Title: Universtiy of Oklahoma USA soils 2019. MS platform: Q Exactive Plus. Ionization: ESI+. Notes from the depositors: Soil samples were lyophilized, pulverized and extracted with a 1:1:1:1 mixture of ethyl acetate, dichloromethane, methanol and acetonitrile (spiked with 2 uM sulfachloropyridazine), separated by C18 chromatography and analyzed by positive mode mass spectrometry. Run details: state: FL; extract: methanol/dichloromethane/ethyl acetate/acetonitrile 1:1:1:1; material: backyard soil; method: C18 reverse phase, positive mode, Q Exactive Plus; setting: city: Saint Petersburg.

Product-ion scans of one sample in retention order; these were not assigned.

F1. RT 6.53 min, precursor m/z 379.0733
50.9437; 92 | 60.0758; 123 | 103.0648; 103 | 105.0336; 1448 | 163.0748; 1257 | 309.2167; 117 | 350.6799; 147 | 379.0724; 9999

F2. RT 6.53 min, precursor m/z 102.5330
56.9655; 9999 | 70.0132; 1102 | 79.0184; 3540 | 88.0236; 2245

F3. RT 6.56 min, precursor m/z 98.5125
56.9655; 9999 | 57.0454; 539 | 70.0658; 247 | 81.0451; 214

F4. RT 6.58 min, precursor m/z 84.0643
56.0502; 9999

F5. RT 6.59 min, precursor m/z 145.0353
60.9872; 316 | 62.9298; 1350 | 78.9976; 692 | 84.9601; 282 | 97.0078; 1299 | 103.9560; 490 | 104.0093; 316 | 121.9662; 3056 |
122.0193; 9999 | 140.0299; 299 | 145.0351; 2389

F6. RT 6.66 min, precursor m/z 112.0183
56.9655; 3300 | 68.0081; 1156 | 77.0133; 6078 | 86.0184; 825 | 89.0023; 9999 | 98.0075; 4672 | 105.0461; 636 | 112.0180; 1040

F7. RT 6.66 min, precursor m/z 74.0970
56.0501; 1292 | 57.0341; 727 | 57.0705; 109 | 74.0970; 9999

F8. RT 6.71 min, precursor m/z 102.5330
56.9655; 9999 | 70.0130; 687 | 79.0183; 4069 | 88.0236; 2084

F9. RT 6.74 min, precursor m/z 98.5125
56.9655; 9999 | 57.0454; 557

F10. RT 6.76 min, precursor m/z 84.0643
56.0502; 9999 | 60.9617; 451

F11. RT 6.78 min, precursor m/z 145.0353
60.9873; 412 | 62.9297; 2304 | 78.9975; 791 | 84.9600; 468 | 97.0077; 1291 | 103.9561; 633 | 104.0090; 601 | 121.9662; 5195 |
122.0193; 9999 | 140.0297; 522 | 145.0351; 2619

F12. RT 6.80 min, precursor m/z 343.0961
56.9655; 6552 | 105.0337; 2376 | 129.0223; 931 | 131.0382; 1636 | 147.0325; 1199 | 149.0484; 3715 | 163.0755; 1291 | 179.0009; 809 |
197.0120; 2610 | 215.0228; 952 | 235.0634; 950 | 253.0742; 7812 | 271.0851; 3933 | 276.0903; 2035 | 279.0535; 4995 | 297.0640; 9999 |
302.0695; 2771 | 320.0803; 2417

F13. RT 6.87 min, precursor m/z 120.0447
50.0348; 589 | 58.9478; 613 | 102.0917; 9999 | 102.9052; 546 | 120.0449; 1231

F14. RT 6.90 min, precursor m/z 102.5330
56.9655; 9999 | 70.0131; 1755 | 79.0184; 4465 | 88.0236; 2008

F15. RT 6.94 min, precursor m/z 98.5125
56.9655; 9999 | 57.0453; 774 | 70.0657; 295 | 72.0776; 245

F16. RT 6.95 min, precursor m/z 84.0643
52.9073; 758 | 54.0146; 575 | 56.0038; 599 | 56.0502; 9999

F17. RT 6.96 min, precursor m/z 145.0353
60.9872; 218 | 62.9297; 2324 | 78.9977; 615 | 84.9601; 546 | 97.0081; 1354 | 103.9560; 787 | 104.0094; 252 | 120.0238; 217 |
121.9662; 5829 | 122.0194; 9999 | 140.0297; 451 | 145.0350; 1979

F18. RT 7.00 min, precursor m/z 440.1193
56.9655; 715 | 91.0546; 9999 | 92.0580; 995 | 319.0721; 354 | 355.0490; 281 | 360.0848; 208 | 369.0873; 543 | 378.0930; 1470 |
381.0972; 630 | 383.0435; 229 | 384.0524; 222 | 390.1025; 993 | 401.1106; 282

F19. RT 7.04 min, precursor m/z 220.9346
53.0655; 217 | 56.9655; 503 | 57.0706; 1108 | 90.9770; 9999 | 105.0705; 281 | 174.9848; 1520 | 187.0404; 233 | 198.0009; 858

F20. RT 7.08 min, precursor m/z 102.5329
56.9655; 9999 | 70.0132; 763 | 79.0183; 3830 | 88.0236; 2279

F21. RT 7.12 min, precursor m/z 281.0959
57.0704; 52 | 69.0703; 88 | 84.9599; 144 | 95.0856; 50 | 216.9491; 54 | 252.0928; 1909 | 253.1008; 1415 | 281.0942; 9999

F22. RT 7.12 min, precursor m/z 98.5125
56.9655; 9999 | 57.0454; 888 | 69.8784; 1662 | 70.0657; 283

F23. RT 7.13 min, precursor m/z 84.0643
56.0501; 9999 | 61.0416; 597 | 72.0770; 1212

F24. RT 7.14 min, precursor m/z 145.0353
60.9872; 488 | 62.9297; 4836 | 78.9976; 400 | 84.9602; 774 | 97.0082; 1147 | 103.9560; 1366 | 121.9661; 9740 | 122.0192; 9999 |
140.0297; 254 | 145.0349; 2502

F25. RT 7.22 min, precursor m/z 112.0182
56.9655; 1129 | 68.0079; 639 | 70.0325; 3606 | 77.0135; 3591 | 79.9972; 461 | 86.0186; 612 | 89.0024; 9999 | 98.0077; 6879 |
112.0181; 1158

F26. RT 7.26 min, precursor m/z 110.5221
56.9655; 727 | 60.0451; 401 | 69.0452; 738 | 69.0705; 345 | 72.9377; 830 | 77.9992; 1194 | 79.0185; 396 | 87.0044; 9999 |
88.0046; 2951 | 88.0231; 807 | 90.9481; 420 | 96.0096; 1371 | 97.0099; 1911 | 99.0137; 1242 | 108.9585; 356

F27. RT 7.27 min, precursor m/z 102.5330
56.9655; 9999 | 70.0131; 793 | 79.0184; 3359 | 88.0235; 1927

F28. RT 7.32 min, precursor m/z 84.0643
56.0502; 9999 | 60.0589; 829

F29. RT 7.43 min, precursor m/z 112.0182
53.9908; 361 | 56.9654; 702 | 61.9801; 351 | 68.0081; 637 | 77.0133; 1005 | 84.0809; 599 | 89.0022; 9999 | 98.0075; 5248 |
100.0113; 506 | 112.0181; 2239

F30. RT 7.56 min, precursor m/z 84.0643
56.0502; 9999 | 71.8992; 1217

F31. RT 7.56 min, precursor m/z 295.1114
56.9657; 119 | 81.0346; 111 | 84.9603; 285 | 90.9771; 724 | 105.0697; 160 | 149.0965; 802 | 158.9640; 195 | 161.0628; 138 |
252.0930; 3379 | 252.1170; 194 | 266.1083; 225 | 267.1167; 317 | 276.0959; 167 | 280.0851; 1357 | 295.1123; 9999

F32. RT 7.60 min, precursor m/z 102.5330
56.9655; 9999 | 70.0133; 1765 | 79.0184; 3852 | 88.0236; 1782

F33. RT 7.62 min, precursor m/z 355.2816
57.0706; 452 | 61.8917; 135 | 100.8852; 111 | 130.8903; 119 | 143.9804; 110 | 203.1425; 174 | 218.8676; 131 | 219.1745; 584 |
308.9012; 508 | 335.1523; 203 | 355.2812; 9999

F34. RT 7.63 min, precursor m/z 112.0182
56.9655; 601 | 67.9491; 361 | 70.0658; 580 | 77.0133; 2153 | 86.0188; 562 | 88.0044; 478 | 89.0023; 9999 | 91.8830; 407 |
95.0601; 444 | 98.0077; 6352 | 100.0125; 644 | 100.0292; 615 | 107.0124; 489 | 112.0180; 2907

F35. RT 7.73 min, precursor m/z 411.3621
67.0548; 2622 | 69.0705; 5595 | 81.0704; 5034 | 93.0703; 4882 | 95.0858; 9999 | 105.0702; 3340 | 107.0858; 9184 | 109.1014; 5014 |
119.0854; 3474 | 121.1013; 5605 | 133.1012; 3408 | 135.1166; 3244 | 147.1167; 2489 | 149.1322; 4101 | 163.1479; 7299 | 189.1645; 2827 |
203.1794; 3259 | 411.3669; 7753

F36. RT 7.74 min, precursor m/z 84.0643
52.0469; 708 | 56.0502; 9999 | 71.8999; 1538

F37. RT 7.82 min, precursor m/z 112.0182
56.9656; 522 | 70.0658; 489 | 77.0135; 530 | 79.9970; 331 | 86.0186; 527 | 88.0047; 402 | 89.0023; 9999 | 94.0654; 282 |
98.0076; 5151 | 100.0139; 293 | 101.0115; 517 | 112.0181; 2597

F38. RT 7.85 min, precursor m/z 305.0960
276.0931; 5629 | 277.1008; 3189 | 303.0997; 120 | 305.0926; 9999

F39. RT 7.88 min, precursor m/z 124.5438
83.0608; 9999 | 84.0447; 1585 | 84.0561; 1666 | 107.0607; 2560

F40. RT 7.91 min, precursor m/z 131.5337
69.0706; 802 | 86.0968; 9999 | 99.0037; 258 | 122.0194; 1030

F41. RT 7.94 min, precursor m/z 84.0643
56.0502; 9999

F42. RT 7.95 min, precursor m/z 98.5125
56.9655; 9999 | 57.0455; 4762 | 70.0656; 978 | 81.0450; 1064

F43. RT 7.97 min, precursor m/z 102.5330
56.9655; 9999 | 70.0131; 746 | 79.0184; 4465 | 88.0236; 1958

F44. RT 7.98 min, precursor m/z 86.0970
58.0660; 873 | 69.0341; 1022 | 69.0705; 2216 | 86.0968; 9999

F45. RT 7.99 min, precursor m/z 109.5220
67.0549; 363 | 69.0455; 765 | 69.9582; 562 | 72.9377; 485 | 77.9991; 1211 | 86.0069; 428 | 87.0045; 9999 | 93.0451; 446 |
96.0096; 1290 | 98.0140; 1034

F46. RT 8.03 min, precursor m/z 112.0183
56.9655; 271 | 70.0658; 256 | 77.0130; 305 | 78.0766; 221 | 79.9972; 586 | 84.0452; 239 | 88.0046; 455 | 89.0024; 9999 |
97.0097; 479 | 98.0076; 6157 | 107.0131; 249 | 112.0180; 2827

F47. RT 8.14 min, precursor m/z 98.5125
56.0500; 1657 | 56.9655; 9939 | 57.0454; 9999 | 70.0657; 3129

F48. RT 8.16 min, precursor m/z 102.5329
56.9655; 9999 | 70.0132; 994 | 74.0969; 216 | 79.0184; 3491 | 88.0237; 1442

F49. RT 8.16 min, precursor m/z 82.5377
53.4454; 1085 | 53.7961; 1116 | 55.0551; 2617 | 56.0502; 9999 | 56.1927; 968 | 61.6289; 1150 | 70.1338; 8134

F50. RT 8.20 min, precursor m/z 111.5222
56.9655; 269 | 57.9356; 269 | 70.0405; 287 | 70.0654; 444 | 78.9992; 274 | 88.0046; 9999 | 89.0024; 3462 | 97.0099; 4433 |
98.0076; 2871 | 98.1026; 252 | 106.0144; 207

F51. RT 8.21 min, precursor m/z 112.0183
77.0132; 323 | 79.9964; 220 | 88.0048; 258 | 89.0024; 9999 | 98.0076; 5952 | 101.0113; 275 | 107.0128; 413 | 112.0181; 2602

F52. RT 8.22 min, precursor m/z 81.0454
53.0394; 1268 | 54.0346; 9999 | 69.8907; 8366 | 79.0547; 7219 | 81.0453; 9582

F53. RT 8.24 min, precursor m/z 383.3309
67.0547; 3689 | 69.0705; 2539 | 70.0453; 2473 | 81.0703; 6391 | 93.0703; 3979 | 95.0859; 8339 | 105.0700; 3527 | 107.0857; 4502 |
109.1014; 4028 | 119.0856; 5551 | 121.1013; 3935 | 135.1169; 2336 | 147.1168; 2363 | 149.1322; 4526 | 161.1323; 2646 | 175.1479; 2496 |
365.3204; 2329 | 383.3289; 9999

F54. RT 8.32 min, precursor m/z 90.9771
53.2107; 3761 | 65.0392; 9999 | 71.1953; 9073

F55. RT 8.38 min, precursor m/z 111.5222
57.9356; 276 | 69.9136; 1154 | 70.0658; 779 | 78.9997; 542 | 79.9973; 249 | 88.0046; 9999 | 89.0023; 4196 | 97.0098; 5366 |
98.0075; 2837 | 106.0154; 241

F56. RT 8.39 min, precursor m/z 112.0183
59.9310; 214 | 79.9967; 205 | 88.0047; 801 | 89.0023; 9999 | 95.0240; 201 | 97.0099; 739 | 98.0076; 5663 | 100.0138; 335 |
101.0108; 245 | 112.0182; 2944

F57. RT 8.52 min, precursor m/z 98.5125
57.0454; 9999 | 90.0013; 1429

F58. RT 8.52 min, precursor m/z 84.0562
56.0502; 5262 | 84.0560; 9999

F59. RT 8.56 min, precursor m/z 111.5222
57.9355; 427 | 70.0292; 431 | 70.0404; 222 | 70.0657; 1164 | 78.9995; 354 | 88.0047; 9999 | 89.0024; 4167 | 97.0099; 6386 |
98.0076; 2912 | 100.0117; 455 | 106.0150; 376

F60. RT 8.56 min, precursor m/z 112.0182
70.0656; 202 | 79.9971; 232 | 88.0048; 499 | 89.0023; 9999 | 95.0241; 225 | 97.0099; 239 | 98.0076; 5820 | 100.0135; 268 |
101.0110; 287 | 107.0127; 598 | 112.0182; 3296

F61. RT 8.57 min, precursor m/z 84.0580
56.0502; 3852 | 67.0133; 308 | 84.0560; 9999

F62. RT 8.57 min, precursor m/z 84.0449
56.0502; 2278 | 57.0538; 223 | 66.9544; 185 | 84.0449; 9999

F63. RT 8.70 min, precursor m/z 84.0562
56.0502; 3163 | 84.0560; 9999

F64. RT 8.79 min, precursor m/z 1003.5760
219.1742; 3130 | 301.1765; 1189 | 369.2031; 1416 | 443.2416; 1061 | 515.2608; 920 | 529.2773; 1728 | 677.3626; 1675 | 693.3606; 1553 |
694.3672; 3029 | 734.4337; 1099 | 750.4272; 1098 | 881.5104; 1211 | 896.5080; 1405 | 929.4978; 1141 | 937.5789; 5405 | 938.5857; 1189 |
970.5754; 9999 | 1003.5737; 6479

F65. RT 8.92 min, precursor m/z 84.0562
56.0502; 3764 | 57.0536; 3669 | 70.8796; 288 | 84.0560; 9999

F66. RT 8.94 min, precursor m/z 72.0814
55.0185; 237 | 55.0549; 3703 | 57.0581; 1319 | 69.8858; 687 | 69.8899; 747 | 72.0813; 9999

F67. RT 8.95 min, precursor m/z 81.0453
54.0346; 9999 | 60.9401; 332 | 79.0547; 2143 | 81.0452; 8027

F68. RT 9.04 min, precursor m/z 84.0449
56.0502; 3010 | 57.0535; 2462 | 84.0449; 9999

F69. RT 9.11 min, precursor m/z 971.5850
203.1427; 1102 | 219.1741; 4057 | 301.1765; 2671 | 369.2029; 4111 | 413.2289; 937 | 443.2400; 935 | 459.2353; 980 | 677.3903; 1789 |
694.3666; 994 | 703.4142; 735 | 733.4265; 1224 | 734.4323; 1090 | 895.5336; 670 | 897.5118; 2054 | 915.5253; 674 | 923.5638; 943 |
938.5862; 9999 | 971.5829; 8217

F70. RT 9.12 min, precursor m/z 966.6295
161.0959; 468 | 163.1115; 429 | 175.1116; 239 | 188.0830; 1167 | 203.1065; 2438 | 203.1419; 246 | 219.1016; 213 | 219.1740; 892 |
259.1687; 9999

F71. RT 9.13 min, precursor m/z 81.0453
53.9982; 248 | 54.0346; 9999 | 77.0896; 207 | 79.0548; 460 | 81.0452; 7319

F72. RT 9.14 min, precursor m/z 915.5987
188.0831; 1051 | 203.1065; 2429 | 259.1688; 9999

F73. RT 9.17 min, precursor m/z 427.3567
55.0550; 4055 | 57.0706; 2131 | 67.0548; 1395 | 69.0704; 4826 | 81.0703; 3960 | 83.0860; 8793 | 93.0701; 1725 | 95.0859; 4199 |
97.1016; 1385 | 107.0859; 2629 | 109.1014; 3774 | 119.0857; 1332 | 121.1014; 2223 | 123.1171; 1629 | 135.1170; 1970 | 149.1325; 1429 |
161.1324; 1304 | 427.3537; 9999

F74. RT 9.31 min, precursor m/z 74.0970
56.0502; 1838 | 57.0342; 216 | 57.0706; 290 | 74.0970; 9999
